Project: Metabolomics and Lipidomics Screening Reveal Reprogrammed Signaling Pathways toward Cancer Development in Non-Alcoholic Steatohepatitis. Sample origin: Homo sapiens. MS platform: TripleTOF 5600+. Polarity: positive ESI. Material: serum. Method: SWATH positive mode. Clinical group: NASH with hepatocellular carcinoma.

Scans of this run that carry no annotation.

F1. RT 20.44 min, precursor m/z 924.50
(425.215;3) (441.185;4) (489.227;20) (490.236;6) (506.247;10) (507.250;5) (527.183;100) (528.187;31) (529.187;10) (627.532;8) (628.542;5) (796.322;3) (901.588;3) (904.630;5) (905.619;4) (906.273;4) (906.528;4) (907.576;4) (910.560;4) (916.510;3) (917.451;4) (918.598;4)

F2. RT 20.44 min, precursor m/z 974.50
(441.191;26) (489.224;100) (490.230;47) (506.256;41) (507.264;27) (668.071;29) (669.090;16) (711.470;18) (953.532;16) (954.600;22) (958.144;26) (958.428;18) (959.049;19) (961.245;29) (962.628;20) (963.489;17) (963.562;16) (963.713;16) (966.679;16) (968.127;17) (968.576;16) (968.718;16)

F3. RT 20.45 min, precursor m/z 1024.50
(441.195;9) (527.186;100) (528.189;32) (529.184;17) (530.187;10) (711.531;7) (1001.463;11) (1003.600;7) (1005.167;6) (1005.607;10) (1008.611;11) (1010.452;11) (1010.673;14) (1011.547;6) (1012.703;9) (1013.494;7) (1014.558;8) (1015.403;7) (1016.437;13) (1017.443;8) (1019.559;15) (1022.618;5)

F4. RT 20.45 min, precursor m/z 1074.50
(676.409;24) (1050.695;44) (1054.655;34) (1055.685;31) (1056.255;27) (1056.535;34) (1057.301;32) (1057.504;27) (1057.676;37) (1058.322;27) (1059.558;26) (1060.371;31) (1062.559;33) (1063.428;21) (1064.151;26) (1065.635;31) (1067.663;100) (1068.084;21) (1068.684;38) (1070.384;27) (1070.656;26) (1071.682;41)

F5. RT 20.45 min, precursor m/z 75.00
(53.003;16) (53.039;5) (58.032;3) (59.050;100) (60.053;12) (60.081;5) (61.033;11) (65.039;7) (68.999;3) (69.046;13) (70.065;10) (72.081;3)

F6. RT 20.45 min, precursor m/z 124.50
(55.055;15) (58.067;28) (59.050;90) (59.074;23) (61.030;14) (65.039;49) (72.082;27) (73.066;44) (77.038;16) (79.055;16) (89.058;15) (91.055;20) (100.075;18) (106.067;15) (107.073;14) (108.082;24) (109.011;20) (114.093;18) (115.060;19) (118.086;100) (121.030;37) (122.098;33)

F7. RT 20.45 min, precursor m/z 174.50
(55.052;11) (57.070;12) (73.064;16) (91.053;14) (93.067;13) (95.084;12) (105.068;15) (107.048;17) (121.084;12) (129.069;12) (135.043;15) (135.098;21) (136.041;11) (149.021;64) (150.025;13) (153.079;13) (158.097;13) (158.152;100) (162.108;11) (163.041;16) (163.123;14) (172.099;12)

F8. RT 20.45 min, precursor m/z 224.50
(55.054;14) (57.071;14) (69.071;11) (81.071;17) (91.055;12) (93.071;12) (95.087;15) (117.072;14) (121.102;12) (128.061;12) (129.068;14) (133.103;15) (145.102;14) (149.025;81) (159.067;13) (177.129;14) (203.147;13) (205.161;100) (206.166;15) (207.172;14) (219.182;11) (220.185;34)

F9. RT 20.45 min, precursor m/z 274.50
(57.071;5) (69.070;4) (81.071;4) (83.087;3) (97.103;4) (121.030;4) (121.102;5) (135.118;6) (149.025;100) (149.135;4) (150.028;10) (163.147;3) (205.088;5) (219.213;15) (237.224;13) (245.233;3) (256.302;6) (269.249;13) (270.277;9)

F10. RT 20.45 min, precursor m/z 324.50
(81.071;16) (95.085;15) (121.102;15) (129.020;42) (135.118;14) (139.005;30) (147.080;17) (157.014;17) (185.082;34) (219.213;24) (237.223;42) (245.231;22) (263.239;18) (269.250;100) (270.255;19) (281.251;20) (301.143;16) (301.293;14) (304.304;22) (309.240;28) (317.116;14) (319.302;49)

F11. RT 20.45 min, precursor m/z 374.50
(105.068;18) (112.895;15) (129.018;84) (129.055;19) (133.092;16) (149.024;81) (185.079;100) (195.122;47) (259.154;55) (333.279;26) (341.095;15) (355.076;24) (357.284;23) (360.365;22) (361.223;21) (363.314;15) (365.271;16) (368.385;15) (369.173;15) (370.271;16) (371.230;19) (371.322;15)

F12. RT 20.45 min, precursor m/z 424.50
(111.007;10) (129.018;63) (130.021;9) (139.003;46) (140.007;7) (157.014;48) (185.081;100) (186.085;69) (213.077;26) (217.035;31) (259.155;48) (260.160;14) (269.141;13) (273.099;28) (329.161;38) (330.166;15) (361.226;26) (362.227;8) (365.194;7) (403.235;26) (404.238;9) (415.242;9)

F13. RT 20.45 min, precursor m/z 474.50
(105.071;100) (119.050;20) (249.112;16) (341.020;14) (369.172;20) (383.152;11) (411.327;16) (415.339;14) (429.339;39) (430.342;11) (431.351;23) (433.350;17) (445.120;12) (447.348;33) (449.361;15) (450.359;11) (459.305;12) (463.339;12) (465.359;32) (466.358;14) (467.378;17) (468.379;15)

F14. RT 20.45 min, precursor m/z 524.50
(105.071;43) (119.051;12) (184.075;7) (249.114;40) (281.053;21) (369.172;29) (370.174;8) (383.151;9) (489.228;100) (490.234;65) (491.235;20) (501.391;10) (503.319;27) (504.313;12) (505.331;13) (506.252;8) (507.362;17) (508.378;10) (509.381;8) (510.394;12) (512.414;12) (521.328;8)

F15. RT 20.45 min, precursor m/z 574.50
(133.088;27) (279.237;39) (539.422;44) (550.632;50) (551.635;27) (555.367;15) (556.445;100) (557.372;35) (557.454;62) (558.373;33) (558.459;19) (559.393;21) (559.476;85) (560.481;36) (561.312;24) (561.416;18) (561.490;39) (562.327;17) (562.484;17) (567.325;21) (570.461;28) (571.343;23)

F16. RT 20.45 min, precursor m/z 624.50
(221.086;20) (355.069;66) (356.074;21) (600.470;58) (601.469;62) (602.441;21) (605.363;22) (605.429;37) (607.401;22) (609.456;23) (610.184;98) (611.181;65) (612.180;62) (613.190;33) (614.483;28) (615.443;61) (616.461;24) (617.456;32) (619.483;30) (620.479;21) (621.401;100) (622.395;42)

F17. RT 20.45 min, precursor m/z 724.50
(184.073;61) (425.214;95) (426.210;21) (441.189;70) (443.196;14) (668.079;34) (669.076;19) (701.553;22) (702.558;31) (703.560;35) (704.565;15) (707.470;17) (708.471;21) (709.452;19) (710.414;26) (711.475;63) (712.490;38) (713.499;79) (714.529;100) (715.520;55) (716.560;16) (720.490;17)

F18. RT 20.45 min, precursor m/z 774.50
(184.075;79) (284.335;71) (298.351;43) (376.313;47) (425.216;100) (441.196;51) (711.491;39) (713.509;36) (752.508;41) (753.479;66) (755.514;48) (757.463;36) (758.230;89) (758.548;53) (759.223;72) (759.573;39) (760.205;72) (760.544;58) (763.568;42) (767.486;89) (770.498;42) (772.565;57)

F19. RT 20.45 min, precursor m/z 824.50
(184.075;4) (403.232;5) (425.217;75) (426.221;21) (441.191;100) (442.195;31) (443.194;13) (802.598;4) (810.549;3) (811.526;10) (812.546;3) (817.638;3)

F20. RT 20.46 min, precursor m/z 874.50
(403.229;26) (425.214;40) (441.189;64) (453.192;73) (487.342;51) (527.184;29) (577.515;30) (599.502;100) (600.498;51) (603.531;32) (854.595;26) (855.535;28) (855.609;28) (859.534;34) (860.543;26) (861.540;32) (863.551;40) (864.543;33) (865.480;28) (866.505;27) (870.517;53) (872.434;32)

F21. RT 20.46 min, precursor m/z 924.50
(441.196;6) (489.222;20) (490.234;6) (503.312;5) (505.326;3) (506.254;11) (507.258;5) (511.212;6) (527.182;100) (528.185;41) (529.185;18) (530.187;4) (627.530;8) (628.530;3) (901.539;3) (907.261;5) (910.523;3) (921.537;4)

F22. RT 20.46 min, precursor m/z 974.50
(489.225;100) (490.233;21) (506.259;34) (507.248;19) (668.077;22) (692.399;16) (713.498;15) (950.595;21) (952.609;39) (953.632;15) (954.525;15) (958.113;17) (958.185;22) (960.161;16) (963.588;15) (964.617;15) (964.929;17) (966.671;18) (967.604;18) (969.585;17) (971.507;14) (972.145;14)

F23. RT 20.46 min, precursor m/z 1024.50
(527.187;100) (528.190;38) (529.186;12) (974.106;7) (1000.635;12) (1000.874;7) (1001.344;9) (1001.634;13) (1003.408;8) (1004.917;7) (1006.710;14) (1007.619;15) (1009.579;9) (1010.717;14) (1013.653;7) (1015.423;14) (1016.430;15) (1016.687;6) (1017.553;7) (1018.657;19) (1019.634;7) (1021.636;8)

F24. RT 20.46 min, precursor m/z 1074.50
(1050.738;34) (1051.370;34) (1052.588;34) (1052.716;34) (1053.463;54) (1054.371;34) (1054.738;54) (1056.288;41) (1056.734;41) (1058.746;61) (1058.897;41) (1060.651;41) (1061.705;48) (1062.576;100) (1063.226;52) (1065.760;61) (1066.720;34) (1067.642;100) (1067.732;69) (1068.700;75) (1069.644;96) (1072.419;34)

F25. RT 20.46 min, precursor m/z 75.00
(52.028;3) (53.002;14) (53.038;5) (55.053;4) (58.029;3) (58.065;3) (59.049;100) (60.047;16) (60.081;3) (61.029;7) (65.036;4) (68.049;3) (68.998;5) (69.045;14) (70.062;7) (72.079;4)

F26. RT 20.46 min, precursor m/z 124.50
(58.064;44) (59.049;100) (59.072;28) (65.038;44) (67.054;13) (72.081;24) (73.065;50) (77.039;22) (79.054;13) (91.053;30) (92.053;12) (93.032;14) (93.060;16) (106.065;15) (107.077;20) (108.077;17) (109.011;16) (118.085;89) (119.086;24) (121.028;42) (121.090;15) (122.097;28)

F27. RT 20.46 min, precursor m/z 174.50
(57.069;12) (59.051;11) (73.065;28) (93.066;14) (102.092;17) (105.072;13) (107.048;12) (135.045;15) (135.105;16) (145.076;16) (149.022;82) (152.144;15) (156.077;14) (157.100;16) (158.100;20) (158.154;100) (162.113;21) (163.040;17) (163.128;13) (169.080;16) (170.096;16) (171.150;15)

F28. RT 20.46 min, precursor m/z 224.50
(91.056;13) (95.087;11) (105.070;12) (119.084;12) (121.028;11) (121.102;13) (129.072;13) (133.104;11) (135.082;15) (145.104;13) (147.119;11) (149.025;82) (159.068;16) (177.132;14) (203.148;14) (205.161;100) (206.166;22) (207.167;15) (213.162;11) (217.108;17) (219.181;12) (220.186;33)

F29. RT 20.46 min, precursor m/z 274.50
(57.071;4) (69.070;4) (81.071;5) (83.086;3) (95.086;4) (97.102;3) (121.103;6) (135.118;7) (149.025;100) (150.028;12) (205.088;7) (219.212;14) (237.223;13) (256.300;5) (269.251;13) (270.265;7)

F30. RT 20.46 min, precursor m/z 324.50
(69.069;11) (95.084;12) (111.007;12) (121.100;12) (129.018;25) (135.116;11) (139.003;21) (147.082;12) (149.133;13) (185.080;16) (219.211;40) (237.223;50) (263.237;21) (269.246;100) (270.250;20) (281.248;16) (301.138;13) (304.300;28) (305.299;12) (307.243;11) (309.240;20) (319.297;39)

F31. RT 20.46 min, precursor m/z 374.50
(129.017;78) (149.023;100) (163.073;19) (167.033;18) (185.079;88) (186.083;23) (195.120;33) (259.154;39) (267.003;16) (319.262;17) (329.273;16) (333.278;31) (341.096;16) (355.069;46) (357.272;17) (360.361;18) (361.224;17) (363.304;28) (365.273;16) (368.319;20) (369.172;23) (371.249;15)

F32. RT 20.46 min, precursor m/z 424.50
(111.009;9) (129.018;63) (130.023;9) (139.003;43) (157.013;49) (185.081;100) (186.085;41) (213.076;24) (217.035;28) (259.154;42) (260.157;13) (269.138;11) (273.097;28) (274.099;6) (329.159;31) (330.164;11) (361.222;24) (362.227;7) (365.195;8) (403.232;18) (404.236;8) (415.238;10)

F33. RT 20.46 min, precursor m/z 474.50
(105.071;100) (119.050;21) (249.115;15) (279.233;15) (341.018;21) (369.174;21) (389.344;16) (411.330;19) (415.337;23) (429.091;15) (429.340;37) (431.349;23) (433.346;21) (445.121;16) (447.350;41) (448.347;18) (449.361;20) (451.356;14) (463.343;16) (465.361;53) (467.375;19) (468.382;17)

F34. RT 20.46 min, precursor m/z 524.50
(105.071;47) (119.050;11) (184.073;7) (249.114;38) (250.116;7) (281.053;18) (369.171;29) (370.172;10) (383.149;10) (489.228;100) (490.231;67) (491.230;13) (501.395;15) (503.109;7) (503.316;27) (504.317;11) (505.328;16) (507.358;14) (508.370;9) (510.389;11) (512.413;15) (521.324;7)

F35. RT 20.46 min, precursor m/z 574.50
(133.087;21) (279.232;36) (535.397;19) (539.419;34) (550.628;56) (551.633;25) (553.436;24) (556.443;97) (557.365;42) (557.452;77) (558.377;31) (558.453;22) (559.473;100) (560.476;49) (561.405;26) (561.479;33) (562.317;20) (562.485;20) (567.376;27) (570.454;25) (571.330;24) (571.450;20)

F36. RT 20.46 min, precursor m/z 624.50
(221.084;24) (355.071;65) (356.069;28) (600.469;53) (601.483;31) (604.446;19) (605.444;20) (609.471;22) (610.186;100) (610.488;19) (611.182;60) (612.177;63) (613.191;20) (613.423;23) (614.490;28) (615.437;61) (616.445;24) (617.454;25) (618.429;23) (619.470;34) (621.399;98) (622.402;43)

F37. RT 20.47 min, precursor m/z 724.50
(184.075;52) (425.216;45) (441.192;17) (652.408;16) (654.417;20) (655.425;16) (701.566;21) (702.553;25) (703.573;23) (705.514;19) (709.482;21) (711.487;79) (712.488;42) (713.502;95) (714.529;100) (715.526;68) (716.513;13) (716.559;13) (717.555;26) (718.542;15) (721.458;19) (722.523;33)

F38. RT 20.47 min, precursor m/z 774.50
(184.074;69) (284.334;49) (298.353;33) (355.072;30) (376.322;43) (425.216;100) (441.190;41) (713.504;29) (753.462;54) (757.472;50) (758.231;94) (758.582;66) (759.236;77) (759.549;36) (760.223;44) (761.225;32) (761.514;48) (765.646;34) (767.488;49) (768.552;43) (771.275;34) (772.547;37)

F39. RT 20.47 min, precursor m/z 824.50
(403.234;5) (425.216;46) (426.221;14) (441.191;100) (442.196;70) (443.193;13)

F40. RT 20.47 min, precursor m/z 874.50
(425.214;86) (441.186;100) (453.203;67) (487.330;85) (527.194;40) (599.512;98) (600.478;44) (600.515;65) (603.534;63) (604.534;55) (623.517;40) (627.526;54) (659.488;38) (712.490;39) (850.516;47) (853.618;43) (855.536;53) (856.546;49) (863.563;45) (866.507;43) (868.584;70) (871.457;49)

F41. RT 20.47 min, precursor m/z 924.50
(425.216;5) (441.192;5) (489.224;19) (490.225;9) (506.254;9) (511.214;5) (527.183;100) (528.185;38) (529.182;12) (530.190;3) (627.527;9) (628.537;6) (812.304;4) (887.575;4) (903.500;5) (904.625;5) (908.264;4) (909.561;4) (910.528;4) (913.512;3) (914.589;4) (922.023;3)

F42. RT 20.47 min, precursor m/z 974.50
(369.173;11) (425.218;12) (441.185;18) (489.228;100) (490.231;22) (491.228;11) (506.255;43) (507.256;20) (508.267;11) (668.095;29) (713.507;20) (950.505;11) (951.577;14) (955.340;14) (955.562;14) (957.480;11) (960.145;12) (963.561;12) (965.584;14) (967.617;18) (967.713;12) (968.608;15)

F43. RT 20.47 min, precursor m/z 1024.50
(527.186;100) (528.193;45) (529.180;25) (713.491;9) (1000.652;6) (1001.599;6) (1004.148;8) (1004.259;12) (1004.532;13) (1006.960;6) (1007.402;6) (1008.658;9) (1010.571;7) (1011.788;12) (1012.598;12) (1014.666;7) (1015.200;14) (1015.440;6) (1016.366;7) (1016.591;12) (1017.403;13) (1021.547;6)

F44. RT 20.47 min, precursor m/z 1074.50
(441.183;48) (711.505;42) (713.480;51) (1052.753;51) (1053.635;66) (1054.743;37) (1054.834;55) (1055.266;55) (1056.156;37) (1057.787;33) (1060.557;37) (1060.704;37) (1061.634;37) (1062.075;29) (1062.471;37) (1063.610;33) (1064.757;33) (1065.675;56) (1067.623;100) (1068.638;89) (1070.625;37) (1071.879;33)

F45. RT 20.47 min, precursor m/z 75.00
(51.025;4) (53.002;14) (53.038;10) (59.050;100) (60.046;8) (60.080;4) (61.035;11) (69.045;13) (70.064;7) (72.043;4) (72.080;5)

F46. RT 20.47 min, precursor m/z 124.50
(58.066;66) (59.049;100) (59.072;31) (65.039;46) (72.081;37) (73.065;67) (77.039;21) (79.054;21) (81.067;17) (89.059;17) (91.053;26) (93.060;25) (103.056;20) (105.070;18) (107.076;19) (108.079;31) (109.070;21) (114.089;28) (118.084;95) (119.084;17) (121.028;48) (122.095;32)

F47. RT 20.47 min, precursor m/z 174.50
(57.071;13) (73.067;16) (77.039;11) (102.092;19) (112.897;11) (115.054;10) (133.067;9) (134.091;10) (135.044;19) (135.105;19) (145.098;10) (149.026;49) (152.147;10) (158.097;13) (158.157;100) (159.158;10) (162.111;13) (163.041;14) (163.128;15) (167.080;11) (170.096;13) (172.118;13)

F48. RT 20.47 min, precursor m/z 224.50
(67.054;10) (93.071;11) (95.088;11) (105.071;13) (109.101;12) (119.085;14) (121.032;15) (129.072;12) (149.025;100) (155.074;12) (158.030;19) (159.068;28) (160.118;11) (161.135;11) (173.081;11) (177.056;10) (205.122;11) (205.161;62) (207.170;19) (214.094;14) (217.110;24) (220.179;25)

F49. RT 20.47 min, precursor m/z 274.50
(55.054;4) (57.070;5) (69.070;4) (81.070;3) (83.085;3) (95.085;4) (121.027;3) (121.101;3) (135.117;6) (149.024;100) (150.027;10) (205.088;5) (219.212;11) (237.223;12) (238.226;3) (256.297;4) (269.250;11) (270.271;7)

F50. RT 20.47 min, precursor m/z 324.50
(69.070;12) (95.085;12) (107.084;12) (121.101;15) (123.117;13) (129.018;22) (135.117;14) (139.002;24) (147.080;13) (151.099;12) (185.080;15) (219.213;32) (237.223;28) (245.228;14) (263.237;20) (269.249;100) (270.251;22) (281.246;22) (304.298;24) (309.239;28) (319.299;37) (321.239;16)

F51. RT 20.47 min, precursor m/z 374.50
(105.070;29) (112.895;16) (129.017;67) (133.092;16) (149.022;84) (167.033;18) (185.080;100) (195.123;32) (259.156;37) (266.998;18) (333.293;28) (336.326;15) (355.067;28) (357.270;27) (360.359;14) (361.342;15) (363.305;32) (364.255;14) (365.285;15) (369.167;23) (371.105;21) (371.244;18)

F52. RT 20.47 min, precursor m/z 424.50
(111.008;10) (129.019;57) (130.023;8) (139.004;40) (157.014;49) (185.082;100) (186.085;23) (213.077;24) (217.036;28) (259.156;44) (260.159;9) (269.142;12) (273.100;26) (274.102;7) (329.161;33) (330.165;11) (361.224;22) (362.228;8) (365.197;7) (403.234;25) (404.240;7) (415.243;9)

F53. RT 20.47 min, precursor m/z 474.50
(105.071;100) (119.051;17) (249.114;22) (279.233;16) (341.023;18) (369.171;24) (389.342;17) (401.345;17) (411.326;23) (413.340;22) (415.345;23) (429.336;51) (431.354;28) (432.358;18) (433.348;21) (445.121;23) (447.349;47) (449.362;24) (451.370;20) (463.345;17) (465.357;47) (467.375;21)

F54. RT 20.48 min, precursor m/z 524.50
(105.071;48) (119.050;12) (249.114;36) (281.054;19) (369.172;28) (383.151;9) (489.229;100) (490.234;52) (491.237;12) (495.392;9) (501.395;19) (503.112;11) (503.318;33) (504.320;14) (505.335;24) (506.334;10) (507.365;21) (508.369;12) (510.393;12) (512.415;20) (513.392;10) (521.334;11)

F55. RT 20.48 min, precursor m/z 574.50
(133.085;23) (279.233;43) (517.391;20) (539.416;40) (550.629;58) (551.629;29) (556.439;100) (557.365;57) (557.444;60) (558.361;24) (558.454;22) (559.297;18) (559.361;17) (559.470;87) (560.468;43) (561.309;21) (561.390;17) (561.488;35) (567.353;19) (569.434;19) (570.453;26) (571.324;18)

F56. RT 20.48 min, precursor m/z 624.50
(221.082;18) (355.068;54) (356.068;21) (357.067;16) (600.462;49) (601.468;41) (605.426;27) (609.455;24) (610.181;100) (610.470;15) (611.180;67) (612.182;51) (613.188;27) (614.481;27) (615.440;39) (616.458;15) (617.438;34) (618.460;15) (619.420;19) (619.475;26) (621.394;81) (622.405;23)

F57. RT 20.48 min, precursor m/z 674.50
(184.075;100) (185.077;11) (341.018;6) (425.216;4) (429.096;7) (430.093;4) (516.053;6) (638.446;4) (650.445;6) (653.436;19) (654.441;10) (656.482;4) (658.524;7) (659.417;5) (663.442;8) (664.429;4) (665.426;11) (666.446;6) (668.077;24) (668.404;4) (669.079;10) (670.474;8)

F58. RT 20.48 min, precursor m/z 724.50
(184.075;43) (425.217;35) (441.190;29) (652.405;19) (654.423;14) (668.085;17) (669.079;11) (701.557;24) (702.547;20) (703.576;22) (704.588;13) (705.514;13) (710.441;13) (711.486;69) (712.497;25) (713.427;15) (713.503;70) (714.535;100) (715.527;49) (716.523;18) (717.550;14) (722.544;20)

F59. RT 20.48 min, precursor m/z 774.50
(184.073;53) (284.331;50) (298.349;98) (376.324;33) (425.217;92) (441.187;100) (489.223;25) (752.519;35) (757.457;36) (758.221;88) (759.227;69) (759.571;26) (760.229;45) (760.567;30) (761.212;30) (761.494;28) (761.562;25) (766.530;29) (767.495;74) (768.533;30) (771.496;25) (772.451;28)

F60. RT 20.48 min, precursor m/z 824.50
(403.235;7) (425.216;45) (426.220;10) (441.190;100) (442.194;29) (443.192;13) (811.523;3)

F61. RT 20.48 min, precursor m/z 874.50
(425.218;38) (427.372;39) (437.225;33) (441.188;35) (453.205;46) (599.504;68) (600.508;52) (627.529;38) (678.402;29) (854.506;36) (855.548;84) (856.542;40) (857.439;35) (857.554;54) (859.529;100) (860.521;47) (864.574;36) (866.519;39) (867.529;46) (869.515;47) (870.579;38) (872.540;30)

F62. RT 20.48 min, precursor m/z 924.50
(425.212;7) (441.206;6) (489.227;12) (506.249;9) (507.270;6) (511.213;6) (527.186;100) (528.192;38) (529.189;13) (627.543;16) (628.550;6) (907.632;8) (908.262;6) (909.554;9) (910.241;7) (910.606;7) (913.469;6) (913.556;6) (916.537;6) (918.574;6) (922.006;10) (922.668;7)

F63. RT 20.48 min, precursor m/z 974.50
(441.188;16) (470.576;19) (489.224;100) (490.227;27) (506.253;79) (507.261;31) (668.065;17) (902.199;15) (950.584;26) (952.571;14) (953.356;14) (954.613;23) (955.835;15) (956.167;16) (961.576;16) (961.642;14) (962.825;18) (964.498;18) (965.438;19) (966.680;18) (971.664;31) (972.653;19)
